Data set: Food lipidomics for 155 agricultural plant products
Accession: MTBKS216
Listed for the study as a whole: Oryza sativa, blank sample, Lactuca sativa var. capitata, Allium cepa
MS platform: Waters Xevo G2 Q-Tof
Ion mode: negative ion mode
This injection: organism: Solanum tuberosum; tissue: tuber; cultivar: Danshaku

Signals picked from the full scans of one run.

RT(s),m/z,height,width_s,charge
322,931.605,1.4e2,1,-
322,828.559,1.2e2,2,-
323,694.452,4.7e2,2,-
323,125.036,1.2e2,2,-
323,197.811,4.6e2,3,-
323,219.849,3.9e2,2,-
323,1062.695,3.4e2,2,-
323,857.610,2.8e2,6,-
323,195.815,3.8e2,4,-
323,115.922,2.0e2,2,-
323,116.927,1.6e2,2,-
324,897.625,3.9e2,2,-
324,802.546,3.0e2,2,-
324,137.007,2.4e2,3,-
324,139.007,2.1e2,2,-
324,134.033,2.1e2,2,-
324,793.389,1.7e2,3,-
324,160.841,1.4e2,2,-
324,197.808,4.1e2,3,-
324,219.843,4.1e2,1,-
324,124.050,1.6e2,3,-
324,670.445,1.6e2,2,-
324,826.565,1.6e2,4,-
324,136.054,1.5e2,4,-
324,107.023,1.1e2,2,-
324,157.927,1.8e2,3,-
324,195.809,1.4e2,4,-
325,889.656,2.7e2,2,-
325,824.540,1.7e2,1,-
325,142.883,4.0e2,1,-
325,318.717,2.4e2,5,-
325,144.885,2.2e2,2,-
325,107.027,1.8e2,3,-
325,828.602,1.1e2,3,-
326,862.619,3.8e2,2,-
326,888.666,3.5e2,2,-
326,824.654,1.4e2,1,-
326,672.461,4.0e2,2,-
326,872.624,3.2e2,2,-
326,146.965,2.0e2,2,-
326,673.478,1.5e2,4,-
327,860.629,4.9e2,5,1
327,159.978,3.2e2,3,-
327,123.058,2.4e2,2,-
327,138.020,1.6e2,3,-
327,219.844,3.9e2,7,-
327,182.841,2.1e2,2,-
327,826.574,1.6e2,3,-
327,975.728,1.2e2,3,-
327,871.676,4.6e2,1,-
327,322.712,4.6e2,2,-
327,841.614,3.0e2,2,-
327,672.472,2.8e2,2,-
328,199.805,3.7e2,2,-
328,320.720,3.1e2,2,-
328,221.838,3.0e2,4,-
328,134.896,2.1e2,3,-
328,137.008,1.8e2,2,-
328,107.027,1.6e2,3,-
328,884.624,1.5e2,3,-
328,888.657,3.0e2,1,-
328,858.608,3.2e2,2,-
328,144.923,1.7e2,3,-
328,137.034,1.3e2,3,-
329,197.811,3.3e2,2,-
329,842.617,2.1e2,2,-
329,670.458,1.2e2,2,-
329,699.492,3.2e2,2,-
329,974.720,1.9e2,3,-
329,144.879,3.4e2,2,-
329,101.937,1.4e2,3,-
329,1000.738,4.0e2,2,-
330,666.612,4.1e2,2,-
330,672.464,4.1e2,5,-
330,1049.728,2.5e2,5,-
330,1077.725,1.8e2,3,-
330,856.629,4.8e2,2,-
330,148.049,1.7e2,4,-
330,902.690,4.0e2,1,-
330,867.638,2.5e2,1,-
330,856.689,2.4e2,1,-
330,855.635,2.1e2,6,-
331,696.465,3.4e2,3,-
331,134.895,1.8e2,3,-
331,200.860,1.8e2,4,-
331,855.619,1.6e2,3,-
332,919.676,4.8e2,2,1
332,811.593,4.7e2,4,1
332,197.808,3.9e2,7,-
332,1235.787,2.0e2,2,-
332,1059.701,4.0e2,3,1
332,696.482,3.9e2,2,-
332,879.619,3.2e2,2,-
332,869.610,2.2e2,2,-
332,893.655,2.2e2,2,-
332,699.483,2.2e2,3,-
333,182.839,1.9e2,3,-
333,1062.712,1.7e2,1,-
333,223.840,1.3e2,2,-
333,857.698,1.2e2,2,-
333,121.035,1.0e2,3,-
333,898.521,2.5e2,2,-
333,299.203,2.3e2,3,-
333,866.597,1.5e2,3,-
333,146.968,1.3e2,2,-
333,139.007,3.4e2,1,-
333,879.637,3.1e2,3,-
333,802.548,2.1e2,2,-
334,219.849,4.5e2,2,-
334,159.970,3.9e2,2,-
334,1060.726,3.2e2,1,-
334,697.480,2.6e2,1,-
334,199.806,1.9e2,2,-
334,881.634,1.4e2,2,-
334,106.041,1.4e2,2,-
334,160.891,1.1e2,2,-
334,134.038,1.3e2,2,-
334,1076.698,1.8e2,3,-
334,856.682,1.1e2,2,-
335,322.717,3.4e2,3,-
335,670.442,1.4e2,5,-
335,693.450,5.0e2,2,1
335,696.468,4.4e2,3,-
335,195.804,2.8e2,2,-
335,802.561,2.4e2,2,1
335,972.578,1.0e2,2,-
336,137.010,3.7e2,1,-
336,107.027,2.7e2,2,-
336,134.894,2.0e2,2,-
336,144.925,1.7e2,2,-
336,185.050,1.3e2,2,-
336,257.821,2.1e2,3,-
336,810.589,1.3e2,2,-
336,654.577,1.7e2,1,-
336,162.835,1.3e2,2,-
337,672.468,3.7e2,3,-
337,182.839,1.2e2,3,-
337,734.464,1.1e2,3,-
337,221.840,3.3e2,2,-
337,162.895,9.7e1,2,-
337,197.811,3.0e2,3,-
337,669.436,2.8e2,2,-
337,159.977,2.7e2,2,-
337,324.706,2.0e2,4,-
337,874.631,2.0e2,2,-
337,628.551,1.1e2,2,-
338,1051.723,1.5e2,2,-
338,123.057,3.6e2,2,-
338,694.435,1.6e2,3,-
338,322.712,3.4e2,5,-
338,159.065,1.3e2,3,-
338,189.857,1.0e2,3,-
338,138.023,2.1e2,3,-
339,896.657,2.3e2,3,-
340,886.659,4.2e2,5,-
340,885.662,3.2e2,4,-
340,101.932,3.2e2,4,-
341,857.632,2.7e2,4,-
342,920.643,2.8e2,2,-
342,693.441,4.0e2,5,-
342,680.607,2.6e2,3,-
342,798.605,2.1e2,5,-
342,744.628,1.7e2,2,-
342,191.018,1.6e2,1,-
342,132.056,1.2e2,2,-
342,111.009,3.6e2,1,-
342,673.466,2.7e2,2,-
342,106.042,1.4e2,5,-
343,144.882,4.0e2,3,-
343,743.612,3.4e2,1,-
343,831.639,2.5e2,2,-
343,716.594,4.5e2,1,-
343,697.468,3.2e2,5,-
343,696.607,2.6e2,2,-
343,322.708,2.3e2,1,-
343,137.009,1.4e2,2,-
343,977.742,4.3e2,2,-
344,1079.739,2.7e2,2,-
344,917.699,2.6e2,2,-
344,1054.771,1.4e2,3,-
344,199.808,2.1e2,2,-
344,257.818,1.6e2,4,-
345,121.038,2.6e2,2,-
345,187.941,1.7e2,3,-
345,134.032,1.2e2,5,-
345,1030.667,2.7e2,2,-
345,142.882,2.5e2,10,-
345,908.660,2.2e2,2,-
345,802.556,1.2e2,3,-
345,886.644,4.1e2,2,-
345,430.624,1.5e2,2,-
345,968.658,1.4e2,1,-
346,907.688,2.8e2,4,-
346,148.049,1.6e2,3,-
346,1053.750,4.6e2,4,-
346,669.449,4.3e2,2,-
346,195.810,4.2e2,1,-
346,696.478,4.0e2,3,-
346,324.714,3.9e2,2,-
346,870.621,3.3e2,1,-
346,933.697,4.3e2,3,1
346,814.628,3.1e2,2,-
346,870.707,2.0e2,2,-
346,157.928,1.4e2,2,-
346,693.448,4.4e2,6,-
346,322.715,4.3e2,3,-
346,134.897,2.0e2,2,-
346,1027.723,1.8e2,3,-
347,697.476,3.7e2,2,-
347,843.634,1.7e2,2,-
347,137.037,1.2e2,2,-
347,1090.720,4.1e2,1,-
347,142.887,2.5e2,2,-
348,906.673,4.3e2,5,-
348,1189.721,1.3e2,2,-
348,1187.688,1.8e2,3,-
348,1126.684,1.3e2,2,-
348,148.049,1.8e2,3,-
348,102.933,1.2e2,2,-
348,124.053,1.2e2,2,-
349,197.808,4.1e2,1,-
349,884.629,3.0e2,2,-
349,1065.728,1.2e2,2,-
349,814.615,5.0e2,2,-
349,320.717,4.1e2,4,-
349,199.806,1.4e2,4,-
349,696.460,3.1e2,5,-
349,1074.723,4.6e2,3,-
350,195.812,3.2e2,4,-
350,913.544,2.0e2,4,-
351,322.711,3.6e2,4,-
352,873.646,2.4e2,3,-
352,897.659,2.2e2,5,1
352,123.054,2.1e2,6,-
352,121.034,2.0e2,5,-
352,243.899,1.7e2,4,-
352,191.022,1.3e2,4,-
352,134.033,1.2e2,4,-
353,144.879,2.6e2,4,-
353,831.629,3.6e2,5,1
353,896.660,3.5e2,5,-
353,887.661,3.0e2,7,-
354,872.656,3.4e2,3,-
354,123.059,1.3e2,3,-
354,888.680,4.1e2,6,-
355,142.882,2.4e2,7,-
355,219.845,2.1e2,3,-
355,910.687,1.2e2,4,-
356,824.588,2.2e2,5,-
357,299.204,3.7e2,4,-
357,159.976,2.1e2,11,-
357,849.614,4.2e2,2,-
357,136.892,1.5e2,3,-
358,221.842,4.5e2,2,-
358,886.656,3.8e2,4,-
358,876.629,3.9e2,4,-
358,846.644,3.1e2,2,-
358,199.806,2.2e2,6,-
358,226.907,1.5e2,1,-
358,845.655,4.7e2,3,-
358,876.640,3.9e2,3,-
358,727.622,3.6e2,4,-
358,219.843,2.9e2,2,-
358,101.932,2.2e2,2,-
358,107.024,1.8e2,1,-
358,255.824,1.4e2,3,-
359,322.714,2.2e2,2,-
359,182.836,1.5e2,1,-
359,727.609,2.5e2,1,-
359,728.631,2.1e2,4,-
359,124.050,1.8e2,3,-
359,758.461,1.6e2,5,-
359,1139.736,1.0e2,3,-
360,669.458,2.8e2,2,-
360,134.034,2.8e2,2,-
360,148.053,1.7e2,2,-
360,839.624,1.8e2,2,-
360,838.621,1.8e2,4,-
361,195.811,4.2e2,3,-
361,927.556,2.1e2,4,-
361,123.053,1.4e2,2,-
361,1116.747,4.2e2,2,-
361,144.881,3.3e2,2,-
361,837.640,1.8e2,2,-
361,1122.765,1.2e2,2,-
362,875.647,4.6e2,3,-
362,924.599,2.3e2,2,-
362,1015.726,1.4e2,2,-
362,162.840,2.1e2,4,-
362,1088.745,1.9e2,2,-
362,116.930,1.4e2,2,-
362,139.054,1.2e2,2,-
362,846.642,3.3e2,3,-
362,756.451,1.7e2,2,-
362,124.051,1.5e2,2,-
362,159.891,1.3e2,2,-
362,691.432,1.3e2,2,-
363,871.657,4.6e2,2,-
363,142.888,1.1e2,2,-
363,883.675,3.3e2,1,-
363,156.893,9.9e1,2,-
364,889.619,2.6e2,4,-
364,851.602,1.5e2,1,-
364,197.807,3.9e2,1,-
364,872.659,3.3e2,4,-
364,897.662,2.3e2,2,-
364,693.448,4.3e2,5,-
364,696.462,2.8e2,3,-
365,136.050,2.8e2,1,-
365,123.054,1.2e2,1,-
365,875.631,3.5e2,2,-
365,158.034,2.6e2,2,-
365,829.635,1.3e2,1,-
365,699.510,1.4e2,2,-
365,900.674,4.7e2,3,-
365,221.841,3.0e2,4,-
366,159.973,3.0e2,3,-
366,137.007,2.3e2,2,-
366,243.897,2.2e2,2,-
366,191.016,1.2e2,2,-
366,133.038,1.1e2,3,-
366,695.469,4.8e2,2,-
366,144.881,4.8e2,3,-
366,850.638,2.6e2,2,-
366,134.034,2.2e2,2,-
366,871.655,4.9e2,3,-
366,121.042,1.9e2,5,-
366,890.616,1.4e2,3,-
366,696.491,2.6e2,1,-
366,148.047,2.0e2,2,-
366,255.823,1.8e2,1,-
367,848.629,4.7e2,2,-
367,712.646,3.6e2,4,-
367,900.661,2.7e2,2,-
367,814.636,1.2e2,3,-
367,883.659,2.6e2,2,-
367,357.881,1.4e2,2,-
367,322.712,3.7e2,4,-
367,121.036,3.2e2,2,-
367,133.042,1.7e2,4,-
367,124.054,1.6e2,4,-
368,1005.761,1.4e2,5,-
368,485.281,1.2e2,3,-
368,669.449,3.7e2,2,-
368,324.710,1.3e2,3,-
368,151.051,1.4e2,2,-
369,136.049,2.0e2,3,-
369,871.623,1.8e2,3,-
369,874.690,3.6e2,3,-
369,142.881,2.8e2,4,-
370,901.646,4.9e2,4,-
370,900.683,2.3e2,4,-
370,725.650,1.7e2,5,-
370,696.484,1.4e2,3,-
370,873.696,3.7e2,4,-
370,742.642,1.2e2,4,-
371,697.480,2.6e2,2,-
371,911.641,2.0e2,3,-
371,899.659,1.7e2,3,-
371,902.674,1.7e2,7,-
371,898.678,4.1e2,2,-
371,136.053,3.6e2,4,-
372,137.011,2.0e2,6,-
372,903.666,1.7e2,5,-
373,200.860,1.9e2,5,-
374,1128.728,2.3e2,4,-
374,123.053,1.6e2,3,-
374,159.979,2.0e2,4,-
374,900.652,1.8e2,3,-
374,901.675,2.3e2,6,-
374,899.690,1.3e2,3,-
375,144.881,3.9e2,2,-
375,1093.744,3.5e2,3,-
375,1114.734,2.5e2,4,-
375,263.886,1.2e2,3,-
375,322.718,2.7e2,5,-
375,914.686,2.8e2,2,-
375,180.862,1.4e2,1,-
375,146.880,9.7e1,6,-
376,885.678,4.8e2,2,-
376,195.810,3.1e2,3,-
376,699.491,2.3e2,4,-
376,221.841,3.2e2,5,-
376,1055.761,3.6e2,1,-
376,142.878,3.5e2,1,-
376,146.969,1.3e2,3,-
376,160.977,2.8e2,2,-
376,243.900,1.6e2,1,-
376,134.034,1.5e2,9,-
376,199.806,1.3e2,8,-
376,902.657,1.1e2,2,-
377,299.200,4.3e2,2,-
377,672.456,1.9e2,2,-
377,1442.922,3.0e2,3,-
377,851.653,2.5e2,2,-
377,1441.908,2.1e2,2,-
377,697.488,1.7e2,4,-
377,106.041,1.1e2,2,-
378,842.661,4.1e2,1,-
378,915.685,3.5e2,3,-
